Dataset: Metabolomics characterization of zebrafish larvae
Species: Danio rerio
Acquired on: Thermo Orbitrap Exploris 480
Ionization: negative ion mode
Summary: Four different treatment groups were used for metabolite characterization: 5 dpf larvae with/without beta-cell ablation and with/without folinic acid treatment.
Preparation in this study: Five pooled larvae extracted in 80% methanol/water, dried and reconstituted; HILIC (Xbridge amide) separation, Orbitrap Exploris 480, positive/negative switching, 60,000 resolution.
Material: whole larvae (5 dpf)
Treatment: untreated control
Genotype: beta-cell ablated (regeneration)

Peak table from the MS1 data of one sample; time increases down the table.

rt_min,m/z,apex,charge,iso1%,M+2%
0.08,93.021,8.4e4,-,-,-
0.18,93.021,6.9e4,-,-,-
0.43,126.965,3.1e5,-,-,-
0.43,120.032,2.1e5,-,-,-
0.52,126.965,3.9e5,-,-,-
0.52,93.021,9.4e4,-,-,-
0.60,120.032,2.1e5,-,-,-
0.60,93.021,1.1e5,-,-,-
0.70,93.021,7.2e4,-,-,-
0.77,126.965,3.2e5,-,-,-
0.77,120.032,1.9e5,-,-,-
0.87,120.032,1.4e5,-,-,-
1.01,126.965,3.2e5,-,-,-
1.01,120.032,2.0e5,-,-,-
1.02,117.020,2.2e5,-,-,-
1.08,121.033,1.0e5,-,-,-
1.08,227.072,6.8e4,-,-,-
1.09,121.030,3.9e5,1,8,-
1.09,217.854,1.8e5,-,-,-
1.09,642.092,1.2e5,1,49,-
1.09,425.103,7.9e4,-,-,-
1.09,96.009,6.0e4,-,-,-
1.10,136.892,6.7e5,-,-,-
1.10,117.929,4.8e5,-,-,-
1.10,135.895,2.4e5,-,-,-
1.10,172.958,2.2e5,-,-,-
1.10,85.004,1.4e5,-,-,-
1.10,118.927,1.3e5,-,-,-
1.10,272.883,1.2e5,-,-,-
1.10,199.170,1.0e5,-,-,-
1.10,153.869,9.5e4,-,-,-
1.10,232.925,8.9e4,-,-,-
1.10,101.061,8.5e4,-,-,-
1.10,119.017,8.3e4,-,-,-
1.10,279.233,8.3e4,-,-,-
1.10,162.982,6.8e4,-,-,-
1.10,182.009,6.7e4,-,-,-
1.10,155.866,6.5e4,-,-,-
1.10,336.878,6.2e4,-,-,-
1.10,75.009,5.9e4,-,-,-
1.12,340.796,6.8e5,-,-,-
1.12,160.935,4.3e5,-,-,-
1.12,265.075,3.8e5,1,13,-
1.12,240.871,3.3e5,-,-,-
1.12,251.059,3.0e5,-,-,-
1.12,237.871,2.3e5,-,-,-
1.12,238.870,2.3e5,-,-,-
1.12,234.872,2.3e5,-,-,-
1.12,118.918,2.0e5,-,-,-
1.12,171.832,1.9e5,-,-,-
1.12,227.202,1.6e5,-,-,-
1.12,179.038,1.5e5,-,-,-
1.12,159.939,1.4e5,-,-,-
1.12,239.871,1.3e5,-,-,-
1.12,379.843,1.3e5,-,-,-
1.12,91.004,1.2e5,-,-,-
1.12,238.913,1.2e5,-,-,-
1.12,105.019,1.1e5,-,-,-
1.12,234.820,1.1e5,-,-,-
1.12,253.217,9.1e4,1,20,-
1.12,256.846,6.9e4,1,28,-
1.12,267.233,6.7e4,-,-,-
1.13,338.795,4.8e5,-,-,-
1.13,140.986,4.7e5,-,-,-
1.13,337.796,4.3e5,-,-,-
1.13,334.798,3.8e5,1,17,62
1.13,169.834,3.6e5,-,-,-
1.13,339.796,3.1e5,-,-,-
1.13,167.837,2.7e5,-,-,-
1.13,342.798,2.7e5,-,-,-
1.13,165.023,1.4e5,-,-,-
1.13,384.845,7.4e4,-,-,-
1.13,256.820,7.0e4,-,-,-
1.14,236.871,1.4e5,-,-,-
1.14,242.873,1.3e5,-,-,-
1.14,174.887,8.5e4,-,-,-
1.14,260.818,8.1e4,-,-,-
1.14,150.042,6.6e4,-,-,-
1.15,382.843,1.7e5,-,-,-
1.15,262.819,1.3e5,-,-,-
1.15,380.842,1.2e5,-,-,-
1.15,341.796,1.1e5,-,-,-
1.15,284.953,7.9e4,-,-,-
1.15,450.869,6.5e4,-,-,-
1.17,272.883,1.1e5,-,-,-
1.17,137.892,9.3e4,-,-,-
1.18,188.952,6.1e4,-,-,-
1.19,79.030,2.4e5,-,-,-
1.19,88.004,2.2e5,-,-,-
1.19,316.890,7.5e4,-,-,-
1.22,304.979,1.0e5,-,-,-
1.22,132.868,8.3e4,-,-,-
1.22,192.911,6.3e4,-,-,-
1.23,297.244,7.7e4,-,-,-
1.23,378.842,6.8e4,-,-,-
1.24,85.004,4.6e5,-,-,-
1.24,79.030,3.3e5,-,-,-
1.24,153.992,2.2e5,-,-,-
1.25,104.025,1.8e5,-,-,-
1.27,381.843,9.1e4,-,-,-
1.27,161.936,6.0e4,-,-,-
1.28,88.004,3.1e5,-,-,-
1.29,79.030,4.6e5,-,-,-
1.29,95.025,2.5e5,-,-,-
1.30,104.025,2.7e5,-,-,-
1.32,182.989,2.9e5,-,-,-
1.33,174.982,9.6e4,-,-,-
1.33,244.985,6.8e4,-,-,-
1.34,376.844,1.1e5,1,20,-
1.35,79.030,4.0e5,-,-,-
1.37,77.015,6.3e4,-,-,-
1.39,88.004,3.6e5,-,-,-
1.42,241.031,7.3e4,-,-,-
1.43,195.906,1.8e5,1,10,-
1.43,202.965,1.6e5,-,-,-
1.43,196.903,6.3e4,-,-,-
1.44,85.004,5.6e5,-,-,-
1.44,118.927,7.4e4,-,-,-
1.48,102.010,1.1e5,-,-,-
1.49,79.030,3.7e5,-,-,-
1.49,95.025,2.2e5,-,-,-
1.52,130.957,9.9e4,-,-,-
1.54,100.934,2.9e5,-,-,-
1.56,118.927,8.8e4,-,-,-
1.59,236.953,3.5e5,-,-,-
1.59,100.934,3.3e5,-,-,-
1.59,208.935,1.6e5,-,-,-
1.59,132.900,1.0e5,-,-,-
1.59,210.932,7.8e4,-,-,-
1.61,202.066,6.2e4,-,-,-
1.62,242.986,7.2e4,-,-,-
1.63,104.025,2.5e5,-,-,-
1.63,171.027,1.4e5,-,-,-
1.65,92.928,8.1e4,-,-,-
1.66,117.929,3.1e5,-,-,-
1.66,109.986,1.4e5,-,-,-
1.66,160.999,1.0e5,-,-,-
1.66,118.927,7.7e4,-,-,-
1.66,103.015,6.4e4,-,-,-
1.67,173.004,1.4e5,-,-,-
1.68,280.125,6.1e4,2,43,-
1.70,100.934,2.4e5,-,-,-
1.70,284.522,9.7e4,2,27,-
1.71,145.973,2.0e5,-,-,-
1.71,115.040,7.2e4,-,-,-
1.73,96.970,1.5e5,-,-,-
1.73,332.174,1.1e5,-,-,-
1.73,272.024,6.2e4,-,-,-
1.75,88.004,4.8e5,-,-,-
1.75,298.943,1.7e5,-,-,-
1.75,301.628,1.0e5,-,-,-
1.75,94.005,6.4e4,-,-,-
1.76,214.852,1.5e5,-,-,-
1.76,103.015,9.9e4,-,-,-
1.77,296.119,2.0e5,-,-,-
1.77,229.991,1.6e5,-,-,-
1.77,453.066,1.3e5,-,-,-
1.78,210.064,3.4e5,-,-,-
1.78,463.050,3.3e5,-,-,-
1.78,426.055,3.2e5,-,-,-
1.79,199.996,1.7e5,-,-,-
1.79,98.949,1.7e5,-,-,-
1.79,233.155,1.5e5,-,-,-
1.79,187.024,1.1e5,-,-,-
1.79,180.046,1.1e5,-,-,-
1.81,148.953,2.6e5,-,-,-
1.81,104.043,1.8e5,-,-,-
1.81,276.960,1.7e5,-,-,-
1.81,251.969,1.1e5,-,-,-
1.82,203.057,7.0e5,-,-,-
1.82,525.325,3.1e5,-,-,-
1.82,279.164,2.7e5,-,-,-
1.82,337.075,1.7e5,-,-,-
1.82,202.072,1.5e5,-,-,-
1.82,79.957,9.7e4,-,-,-
1.82,147.019,9.6e4,-,-,-
1.83,321.211,2.9e5,-,-,-
1.83,243.567,2.6e5,-,-,-
1.83,80.002,1.2e5,-,-,-
1.84,337.205,6.8e5,-,-,-
1.84,255.088,4.7e5,2,48,-
1.84,301.112,2.9e5,-,-,-
1.84,393.172,2.0e5,-,-,-
1.84,651.375,1.8e5,-,-,-
1.84,215.038,1.7e5,-,-,-
1.84,245.049,1.6e5,-,-,-
1.84,183.012,1.2e5,-,-,-
1.84,155.144,7.7e4,-,-,-
1.85,283.111,6.7e5,-,-,-
1.85,249.077,6.4e5,-,-,-
1.85,189.041,6.4e5,2,28,-
1.85,279.127,5.7e5,-,-,-
1.85,323.168,5.0e5,-,-,-
1.85,209.085,4.3e5,-,-,-
1.85,316.040,4.3e5,-,-,-
1.85,381.232,4.3e5,-,-,-
1.85,637.360,3.7e5,-,-,-
1.85,623.344,3.5e5,-,-,-
1.85,179.883,3.4e5,-,-,-
1.85,441.253,2.9e5,-,-,-
